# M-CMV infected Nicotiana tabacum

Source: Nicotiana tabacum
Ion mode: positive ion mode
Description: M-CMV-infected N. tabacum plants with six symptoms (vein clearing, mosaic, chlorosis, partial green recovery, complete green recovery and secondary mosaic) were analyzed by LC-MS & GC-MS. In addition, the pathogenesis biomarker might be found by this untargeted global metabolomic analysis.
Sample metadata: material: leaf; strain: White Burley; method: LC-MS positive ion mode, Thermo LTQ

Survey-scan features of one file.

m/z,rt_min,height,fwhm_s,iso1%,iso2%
232.2,2.57,2.4e4,2,-,-
401.2,2.59,2.5e4,6,27,-
344.1,2.59,1.9e4,2,-,-
222.2,2.59,1.3e4,4,-,-
318.3,2.59,1.2e4,3,-,-
226.2,2.59,1.1e4,20,-,-
104.0,2.59,1.1e4,25,-,-
484.1,2.60,2.6e4,8,-,-
85.1,2.60,2.5e4,23,-,-
312.2,2.60,1.6e4,4,-,-
303.4,2.60,1.5e4,7,-,-
516.7,2.60,1.4e4,8,-,-
235.2,2.60,1.2e4,12,-,-
381.3,2.60,1.1e4,2,-,-
363.3,2.60,3.2e4,8,-,-
252.1,2.61,2.4e4,2,-,-
265.3,2.61,1.9e4,2,-,-
143.1,2.61,1.5e4,57,-,-
257.3,2.61,1.3e4,3,-,-
365.3,2.61,1.3e4,5,-,-
179.2,2.62,3.6e4,2,-,-
219.1,2.62,2.9e4,2,-,-
221.2,2.62,2.4e4,2,-,-
214.1,2.62,1.6e4,2,-,-
384.1,2.62,1.6e4,2,-,-
251.2,2.62,1.4e4,2,-,-
795.0,2.62,5.8e4,1,-,-
461.4,2.62,3.3e4,2,36,-
725.4,2.62,2.5e4,3,29,-
227.2,2.62,2.4e4,2,-,-
237.2,2.62,1.9e4,3,-,-
253.5,2.62,1.9e4,2,-,-
395.3,2.62,1.3e4,6,-,-
471.4,2.62,1.2e4,3,-,-
295.7,2.62,1.2e4,3,-,-
311.3,2.62,1.2e4,2,-,-
277.2,2.62,1.1e4,2,-,-
225.1,2.63,3.2e4,2,-,-
183.2,2.63,2.4e4,2,-,-
469.3,2.63,1.1e4,3,-,-
300.1,2.64,3.1e4,2,-,-
289.2,2.64,2.6e4,2,-,-
338.0,2.64,1.4e4,2,-,-
248.1,2.64,1.2e4,2,-,-
364.4,2.64,1.2e4,4,-,-
162.1,2.64,1.1e4,7,-,-
313.3,2.64,1.1e4,5,-,-
358.4,2.64,4.7e4,2,-,-
220.2,2.64,2.4e4,3,-,-
336.9,2.64,1.9e4,2,-,-
323.4,2.64,1.9e4,3,-,-
262.4,2.64,1.9e4,2,-,-
428.1,2.64,1.8e4,2,-,-
335.9,2.64,1.6e4,2,-,-
429.1,2.64,1.4e4,2,-,-
427.1,2.64,1.4e4,2,-,-
578.9,2.64,1.3e4,3,-,-
259.2,2.64,1.3e4,5,-,-
303.1,2.64,1.2e4,1,-,-
271.3,2.64,1.1e4,6,-,-
430.2,2.64,1.0e4,2,-,-
399.3,2.64,1.0e4,4,-,-
353.1,2.65,4.0e4,2,26,-
352.1,2.65,1.8e4,3,-,-
436.3,2.65,1.3e4,3,-,-
573.6,2.65,1.2e4,2,-,-
442.1,2.65,1.2e4,1,-,-
634.9,2.65,1.2e4,2,-,-
576.2,2.65,1.1e4,3,-,-
381.4,2.66,5.6e4,2,22,-
434.3,2.66,3.8e4,2,45,-
596.9,2.66,2.6e4,2,-,-
257.8,2.66,2.0e4,3,-,-
453.3,2.66,1.9e4,5,-,-
347.7,2.66,1.5e4,2,-,-
590.2,2.66,1.5e4,2,-,-
351.5,2.66,1.2e4,5,-,-
412.5,2.66,1.1e4,4,-,-
397.3,2.66,1.1e4,2,-,-
439.3,2.66,5.8e4,2,33,-
459.4,2.66,3.7e4,2,31,-
628.3,2.66,3.5e4,2,38,16
82.8,2.66,3.4e4,3,-,-
458.1,2.66,3.2e4,2,-,-
216.9,2.66,2.9e4,2,-,-
454.1,2.66,2.8e4,2,37,-
216.1,2.66,2.4e4,4,-,-
272.1,2.66,2.2e4,3,-,-
621.1,2.66,1.8e4,2,-,-
422.3,2.66,1.4e4,3,-,-
506.3,2.66,1.3e4,3,-,-
333.1,2.67,5.9e4,2,-,-
607.1,2.67,5.5e4,2,43,-
385.3,2.67,3.4e4,3,-,-
499.2,2.67,3.3e4,5,40,27
609.2,2.67,3.2e4,2,43,-
433.3,2.67,2.7e4,1,-,-
110.1,2.67,2.6e4,2,-,-
456.8,2.67,2.3e4,3,-,-
575.2,2.67,2.2e4,4,-,-
319.1,2.67,2.2e4,2,-,-
316.1,2.67,2.1e4,3,-,-
611.2,2.67,1.9e4,1,-,-
520.3,2.67,1.7e4,2,-,-
574.6,2.67,1.5e4,2,-,-
594.2,2.67,1.2e4,2,-,-
467.7,2.67,1.2e4,2,-,-
480.3,2.67,1.1e4,4,-,-
592.1,2.67,1.0e4,2,-,-
598.2,2.67,1.0e4,5,49,-
567.6,2.67,1.0e4,2,-,-
386.2,2.68,6.0e4,2,32,-
413.3,2.68,2.6e4,3,41,-
389.4,2.68,2.4e4,4,-,-
423.4,2.68,2.2e4,2,34,-
626.3,2.68,1.6e4,2,-,-
604.1,2.68,1.5e4,2,-,-
215.3,2.68,1.5e4,3,-,-
593.3,2.68,1.5e4,1,-,-
456.0,2.68,1.4e4,3,-,-
507.1,2.68,1.4e4,1,-,-
435.4,2.68,1.2e4,4,-,-
858.2,2.68,1.1e4,2,-,-
150.2,2.68,3.5e4,8,-,-
245.2,2.68,3.1e4,3,-,-
405.6,2.68,1.4e4,3,-,-
82.2,2.68,1.1e4,4,-,-
152.1,2.69,4.5e4,2,-,-
713.6,2.69,3.2e4,1,39,-
346.6,2.69,2.0e4,2,-,-
286.4,2.69,1.3e4,4,-,-
174.1,2.70,5.5e4,2,19,-
303.6,2.70,3.1e4,2,-,-
334.3,2.70,2.2e4,2,-,-
191.1,2.70,1.8e4,5,-,-
190.1,2.70,1.7e4,6,-,-
212.1,2.70,1.4e4,6,-,-
213.1,2.70,1.3e4,5,-,-
296.2,2.70,1.2e4,6,-,-
266.2,2.70,1.1e4,11,-,-
350.4,2.70,3.5e4,2,-,-
702.1,2.70,2.6e4,2,-,-
407.2,2.70,2.2e4,3,-,-
707.6,2.70,1.4e4,3,-,-
351.5,2.70,1.4e4,2,-,-
447.3,2.70,1.3e4,3,-,-
156.1,2.71,1.7e4,2,-,-
366.2,2.71,1.0e4,3,-,-
195.2,2.72,3.6e4,4,-,-
465.3,2.72,2.5e4,4,26,-
210.1,2.72,2.2e4,5,-,-
129.1,2.72,1.6e4,5,-,-
448.2,2.72,1.5e4,3,-,-
158.2,2.72,1.5e4,5,-,-
193.2,2.72,1.2e4,4,-,-
429.4,2.72,1.1e4,3,-,-
194.1,2.73,1.9e4,5,-,-
460.4,2.73,1.5e4,3,-,-
260.1,2.73,1.1e4,4,-,-
462.4,2.73,1.1e4,3,-,-
419.4,2.73,3.2e4,2,-,-
414.3,2.73,2.7e4,2,44,-
85.0,2.73,2.4e4,4,-,-
403.3,2.73,1.3e4,2,-,-
377.4,2.74,4.4e4,2,-,-
640.9,2.74,3.0e4,6,-,-
378.4,2.74,2.4e4,2,32,-
716.3,2.74,2.4e4,2,34,-
357.2,2.74,1.9e4,2,-,-
578.5,2.74,1.9e4,8,-,-
427.4,2.74,1.8e4,6,-,-
440.3,2.74,1.7e4,3,-,-
457.4,2.74,1.4e4,3,-,-
405.4,2.74,1.3e4,3,-,-
192.2,2.74,1.2e4,5,-,-
321.0,2.75,4.1e4,3,-,-
427.8,2.75,2.7e4,3,-,-
640.6,2.75,1.9e4,4,-,-
434.2,2.75,1.6e4,4,-,-
487.3,2.75,1.1e4,4,-,-
473.0,2.75,1.0e4,2,-,-
468.3,2.76,3.7e4,2,31,-
655.0,2.76,1.9e4,3,-,-
350.4,2.76,1.9e4,2,-,-
500.7,2.76,1.6e4,3,-,-
274.3,2.76,1.5e4,6,-,-
488.3,2.76,1.3e4,4,-,-
372.3,2.76,1.2e4,2,-,-
382.1,2.76,1.1e4,2,-,-
273.0,2.76,4.4e4,3,-,-
284.0,2.76,2.7e4,3,-,-
654.1,2.76,2.4e4,2,-,-
441.3,2.76,1.9e4,5,43,-
656.9,2.76,1.8e4,3,-,-
641.5,2.76,1.6e4,5,43,-
490.2,2.76,1.4e4,3,-,-
586.8,2.76,1.2e4,2,-,-
475.5,2.76,1.0e4,2,-,-
852.0,2.77,5.6e4,2,-,-
479.8,2.77,4.9e4,3,30,22
